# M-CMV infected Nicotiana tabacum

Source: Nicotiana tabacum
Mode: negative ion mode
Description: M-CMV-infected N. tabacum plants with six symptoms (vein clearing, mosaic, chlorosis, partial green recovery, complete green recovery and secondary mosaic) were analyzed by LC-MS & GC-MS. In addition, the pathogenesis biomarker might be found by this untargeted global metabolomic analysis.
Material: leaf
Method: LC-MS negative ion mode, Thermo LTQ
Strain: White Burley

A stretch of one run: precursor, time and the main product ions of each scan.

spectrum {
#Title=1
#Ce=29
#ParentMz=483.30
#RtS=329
mz=255.16 y=100
mz=152.83 y=19
mz=256.25 y=14
mz=226.95 y=14
}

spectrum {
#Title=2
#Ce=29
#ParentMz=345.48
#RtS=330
mz=313.18 y=100
mz=331.28 y=28
mz=314.21 y=23
mz=332.25 y=8
}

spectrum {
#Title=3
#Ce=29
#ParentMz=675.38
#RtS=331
mz=397.13 y=100
mz=415.23 y=30
mz=305.06 y=5
mz=235.11 y=5
}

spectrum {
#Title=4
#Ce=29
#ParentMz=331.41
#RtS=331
mz=313.36 y=100
mz=331.35 y=27
mz=314.36 y=21
}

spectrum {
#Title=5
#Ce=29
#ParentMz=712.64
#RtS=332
mz=532.50 y=100
mz=550.59 y=41
mz=533.64 y=28
mz=551.59 y=12
mz=271.24 y=9
}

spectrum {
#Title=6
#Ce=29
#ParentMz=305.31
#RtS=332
mz=287.23 y=100
}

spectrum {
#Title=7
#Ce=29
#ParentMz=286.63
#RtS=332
mz=286.50 y=100
mz=239.18 y=84
mz=266.42 y=78
mz=269.19 y=76
mz=149.08 y=50
mz=245.24 y=35
mz=271.11 y=26
mz=217.16 y=22
mz=205.22 y=20
mz=240.30 y=18
mz=267.61 y=17
mz=265.49 y=16
mz=151.08 y=16
mz=139.02 y=10
mz=136.82 y=10
mz=231.11 y=9
mz=243.13 y=6
mz=174.88 y=4
}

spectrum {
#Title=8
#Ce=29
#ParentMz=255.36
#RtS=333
mz=255.19 y=100
mz=237.23 y=9
mz=238.30 y=1
}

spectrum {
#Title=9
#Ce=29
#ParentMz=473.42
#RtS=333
mz=473.41 y=100
mz=458.39 y=16
mz=457.41 y=14
mz=205.14 y=13
mz=267.17 y=5
mz=459.41 y=4
mz=206.10 y=3
mz=443.35 y=3
mz=444.40 y=2
mz=416.36 y=1
mz=268.20 y=1
}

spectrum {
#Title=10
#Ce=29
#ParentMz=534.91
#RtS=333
mz=473.52 y=100
mz=255.08 y=80
mz=403.55 y=74
mz=517.63 y=24
mz=491.55 y=17
mz=489.44 y=16
mz=275.08 y=15
mz=256.33 y=14
mz=504.74 y=13
mz=306.21 y=11
mz=520.46 y=10
mz=490.29 y=10
mz=487.60 y=9
mz=443.47 y=9
mz=515.66 y=9
mz=519.85 y=8
mz=401.51 y=6
mz=506.65 y=6
}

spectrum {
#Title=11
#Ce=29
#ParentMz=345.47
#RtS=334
mz=313.39 y=100
mz=331.28 y=28
mz=314.34 y=21
mz=332.32 y=8
}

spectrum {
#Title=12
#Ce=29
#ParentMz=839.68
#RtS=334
mz=559.29 y=100
mz=561.27 y=57
mz=560.33 y=25
mz=562.43 y=16
}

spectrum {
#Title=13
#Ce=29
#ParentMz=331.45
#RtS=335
mz=313.33 y=100
mz=331.32 y=26
mz=314.31 y=22
}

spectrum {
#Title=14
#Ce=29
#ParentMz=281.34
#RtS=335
mz=281.25 y=100
mz=263.07 y=81
mz=264.14 y=21
mz=96.73 y=6
mz=261.27 y=3
}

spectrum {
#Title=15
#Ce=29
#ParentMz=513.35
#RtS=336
mz=277.26 y=100
mz=253.12 y=10
}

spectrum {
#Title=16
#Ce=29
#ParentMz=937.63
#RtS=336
mz=907.58 y=100
mz=555.21 y=38
mz=908.68 y=33
mz=905.44 y=6
mz=628.30 y=4
}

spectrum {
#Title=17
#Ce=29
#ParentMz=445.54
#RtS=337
mz=313.35 y=100
mz=415.47 y=37
mz=314.33 y=20
mz=331.34 y=19
mz=427.39 y=14
mz=416.43 y=13
mz=190.92 y=12
mz=428.44 y=5
mz=295.30 y=5
mz=332.50 y=5
}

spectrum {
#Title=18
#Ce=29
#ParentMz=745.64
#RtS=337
mz=255.17 y=100
mz=279.17 y=100
mz=415.17 y=43
mz=489.28 y=30
mz=507.37 y=24
mz=280.32 y=17
mz=256.22 y=17
mz=277.17 y=13
mz=416.34 y=8
mz=278.25 y=6
mz=465.32 y=6
mz=508.43 y=5
mz=391.21 y=5
mz=490.38 y=5
}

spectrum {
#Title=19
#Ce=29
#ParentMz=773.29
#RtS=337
mz=277.13 y=100
mz=641.61 y=17
mz=513.19 y=10
}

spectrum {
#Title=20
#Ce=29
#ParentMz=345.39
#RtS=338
mz=313.24 y=100
mz=331.28 y=30
mz=314.26 y=24
mz=332.39 y=8
}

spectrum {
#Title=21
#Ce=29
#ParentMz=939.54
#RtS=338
mz=907.69 y=100
mz=908.65 y=71
mz=909.61 y=36
mz=555.33 y=24
mz=556.32 y=16
mz=497.34 y=5
mz=628.38 y=4
}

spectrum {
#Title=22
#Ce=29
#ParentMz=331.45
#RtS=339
mz=313.33 y=100
mz=331.22 y=27
mz=314.24 y=22
}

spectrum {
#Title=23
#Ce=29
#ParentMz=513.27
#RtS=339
mz=277.26 y=100
mz=252.98 y=10
}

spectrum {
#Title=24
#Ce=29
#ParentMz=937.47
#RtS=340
mz=907.63 y=100
mz=555.23 y=36
mz=908.61 y=13
mz=905.40 y=6
mz=628.38 y=5
}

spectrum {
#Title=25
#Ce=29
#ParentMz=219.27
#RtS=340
mz=219.00 y=100
mz=132.85 y=20
mz=161.98 y=15
mz=147.97 y=14
mz=133.81 y=13
mz=176.00 y=7
mz=146.86 y=7
mz=160.99 y=3
mz=134.98 y=3
mz=148.88 y=2
mz=162.90 y=2
mz=189.52 y=2
mz=190.19 y=2
mz=204.12 y=1
mz=175.10 y=1
mz=205.18 y=1
mz=177.10 y=1
mz=203.03 y=1
}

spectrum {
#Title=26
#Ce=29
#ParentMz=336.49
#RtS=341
mz=317.23 y=100
mz=315.37 y=75
mz=319.27 y=55
mz=96.79 y=18
mz=320.54 y=16
mz=272.88 y=15
mz=336.41 y=12
mz=218.26 y=10
mz=322.32 y=6
}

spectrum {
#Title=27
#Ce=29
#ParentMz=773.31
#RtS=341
mz=277.16 y=100
mz=513.20 y=9
}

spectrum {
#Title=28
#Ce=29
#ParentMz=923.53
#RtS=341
mz=893.70 y=100
mz=555.26 y=68
mz=541.34 y=64
mz=482.21 y=44
mz=497.30 y=43
mz=894.70 y=37
mz=483.19 y=31
mz=613.32 y=21
mz=627.35 y=17
mz=498.34 y=16
mz=905.56 y=15
mz=614.28 y=14
mz=468.28 y=13
mz=893.09 y=12
mz=891.64 y=11
mz=496.46 y=9
mz=540.46 y=8
mz=597.40 y=7
}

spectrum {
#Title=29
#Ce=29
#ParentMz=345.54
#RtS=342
mz=313.31 y=100
mz=331.21 y=30
mz=314.22 y=24
mz=332.33 y=8
}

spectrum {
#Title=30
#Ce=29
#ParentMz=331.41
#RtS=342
mz=313.27 y=100
mz=331.29 y=25
mz=314.27 y=21
}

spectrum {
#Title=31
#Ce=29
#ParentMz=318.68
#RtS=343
mz=318.51 y=100
mz=298.56 y=67
mz=297.54 y=13
mz=285.25 y=10
mz=299.54 y=7
mz=289.14 y=5
mz=304.21 y=4
}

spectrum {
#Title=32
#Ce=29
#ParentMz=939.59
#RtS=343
mz=907.77 y=100
mz=908.68 y=71
mz=909.62 y=36
mz=555.24 y=18
mz=556.27 y=18
mz=906.79 y=6
mz=497.31 y=5
}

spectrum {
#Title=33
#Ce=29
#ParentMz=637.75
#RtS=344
mz=318.46 y=100
mz=317.52 y=64
mz=505.42 y=9
mz=339.40 y=5
mz=394.51 y=5
mz=506.59 y=5
}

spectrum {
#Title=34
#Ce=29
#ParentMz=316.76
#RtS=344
mz=297.58 y=100
mz=316.57 y=33
mz=296.63 y=25
mz=285.39 y=8
}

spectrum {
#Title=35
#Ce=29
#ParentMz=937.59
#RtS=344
mz=907.68 y=100
mz=555.25 y=42
mz=908.61 y=34
mz=905.53 y=6
mz=628.32 y=5
}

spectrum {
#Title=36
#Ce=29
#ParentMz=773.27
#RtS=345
mz=277.17 y=100
mz=513.10 y=9
}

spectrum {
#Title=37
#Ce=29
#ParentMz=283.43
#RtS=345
mz=283.30 y=100
mz=265.14 y=75
mz=266.22 y=14
}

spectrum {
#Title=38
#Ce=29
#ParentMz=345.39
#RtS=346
mz=313.27 y=100
mz=331.24 y=30
mz=314.23 y=22
mz=332.27 y=8
}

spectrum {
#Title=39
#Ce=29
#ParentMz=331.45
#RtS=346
mz=313.38 y=100
mz=331.21 y=26
mz=314.34 y=19
}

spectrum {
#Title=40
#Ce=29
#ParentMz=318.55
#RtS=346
mz=298.58 y=100
mz=285.14 y=69
mz=318.52 y=61
mz=299.55 y=20
mz=303.31 y=18
mz=297.51 y=16
mz=286.21 y=10
mz=275.47 y=10
mz=249.14 y=9
mz=289.25 y=6
mz=235.18 y=5
mz=243.29 y=5
mz=300.79 y=5
mz=231.10 y=4
mz=287.18 y=4
}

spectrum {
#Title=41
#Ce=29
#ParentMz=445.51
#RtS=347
mz=313.38 y=100
mz=415.40 y=39
mz=331.26 y=19
mz=314.33 y=16
mz=427.46 y=16
mz=416.37 y=12
mz=190.93 y=12
mz=295.31 y=6
mz=332.34 y=5
mz=428.47 y=5
}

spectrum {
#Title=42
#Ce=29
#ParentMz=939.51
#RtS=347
mz=907.57 y=100
mz=908.60 y=71
mz=909.60 y=35
mz=555.23 y=30
mz=556.20 y=19
mz=497.28 y=5
mz=628.32 y=4
mz=906.42 y=4
}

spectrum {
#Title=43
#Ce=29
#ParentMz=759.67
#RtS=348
mz=627.62 y=100
mz=628.65 y=39
}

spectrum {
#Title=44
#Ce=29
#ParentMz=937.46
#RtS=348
mz=907.60 y=100
mz=555.20 y=36
mz=908.64 y=18
mz=905.42 y=5
mz=628.35 y=4
}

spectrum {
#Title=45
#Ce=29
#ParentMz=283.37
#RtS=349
mz=283.35 y=100
mz=265.26 y=54
mz=239.05 y=16
mz=266.28 y=8
mz=264.45 y=6
mz=251.14 y=4
mz=222.87 y=3
mz=268.09 y=3
mz=240.28 y=3
mz=211.06 y=3
mz=237.20 y=3
mz=252.09 y=2
}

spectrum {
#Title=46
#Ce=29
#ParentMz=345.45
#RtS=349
mz=313.23 y=100
mz=331.35 y=30
mz=314.27 y=23
mz=332.36 y=8
}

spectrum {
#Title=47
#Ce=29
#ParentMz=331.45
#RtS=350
mz=313.33 y=100
mz=331.38 y=28
mz=314.28 y=25
}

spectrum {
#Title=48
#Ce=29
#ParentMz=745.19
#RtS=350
mz=277.16 y=100
mz=249.17 y=47
mz=507.30 y=14
mz=513.30 y=9
mz=485.14 y=6
mz=508.36 y=4
}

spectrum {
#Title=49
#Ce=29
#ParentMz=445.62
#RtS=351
mz=313.21 y=100
mz=415.29 y=41
mz=314.20 y=23
mz=331.28 y=21
mz=427.40 y=15
mz=416.38 y=13
mz=190.98 y=13
mz=295.29 y=5
mz=428.41 y=5
mz=332.32 y=5
}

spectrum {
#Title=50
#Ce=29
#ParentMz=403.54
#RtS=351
mz=387.39 y=100
mz=313.20 y=81
mz=388.34 y=32
mz=314.28 y=19
mz=331.24 y=18
mz=148.80 y=12
mz=332.31 y=4
}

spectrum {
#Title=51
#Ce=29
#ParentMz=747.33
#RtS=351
mz=277.17 y=100
mz=249.23 y=52
mz=278.24 y=9
mz=513.18 y=9
mz=485.17 y=5
mz=250.24 y=4
}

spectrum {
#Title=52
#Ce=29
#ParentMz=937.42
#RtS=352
mz=907.63 y=100
mz=555.32 y=37
mz=908.64 y=17
mz=878.46 y=7
mz=905.59 y=5
mz=628.32 y=4
mz=379.25 y=4
}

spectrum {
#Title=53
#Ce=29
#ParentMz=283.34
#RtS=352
mz=265.23 y=100
mz=283.24 y=77
mz=239.29 y=22
mz=264.01 y=15
mz=266.17 y=11
mz=221.16 y=8
mz=255.42 y=8
mz=238.28 y=7
mz=223.14 y=7
mz=184.93 y=7
mz=251.95 y=7
mz=211.36 y=6
mz=172.25 y=5
mz=168.88 y=5
mz=269.12 y=5
mz=251.12 y=4
mz=237.17 y=4
mz=163.00 y=4
}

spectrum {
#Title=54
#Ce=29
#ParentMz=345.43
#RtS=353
mz=313.31 y=100
mz=331.36 y=31
mz=314.29 y=24
mz=332.37 y=7
}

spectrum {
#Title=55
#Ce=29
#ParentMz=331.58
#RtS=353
mz=313.36 y=100
mz=331.31 y=27
mz=314.34 y=21
}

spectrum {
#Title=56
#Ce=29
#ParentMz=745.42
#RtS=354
mz=277.17 y=100
mz=507.37 y=48
mz=249.16 y=46
mz=508.40 y=13
mz=513.13 y=9
mz=485.16 y=6
}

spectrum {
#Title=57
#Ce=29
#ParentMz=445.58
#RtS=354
mz=313.29 y=100
mz=415.40 y=40
mz=314.23 y=21
mz=331.29 y=21
mz=427.42 y=15
mz=416.43 y=14
mz=191.04 y=12
mz=428.47 y=5
mz=295.18 y=5
mz=332.29 y=5
}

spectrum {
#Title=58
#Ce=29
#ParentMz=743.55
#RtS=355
mz=507.28 y=100
mz=508.27 y=13
mz=279.30 y=7
mz=741.79 y=5
}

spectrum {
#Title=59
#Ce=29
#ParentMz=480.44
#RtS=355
mz=409.39 y=100
mz=424.45 y=64
mz=425.43 y=14
mz=410.43 y=7
mz=423.47 y=7
}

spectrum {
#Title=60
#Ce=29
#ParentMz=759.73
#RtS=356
mz=627.65 y=100
mz=628.63 y=41
}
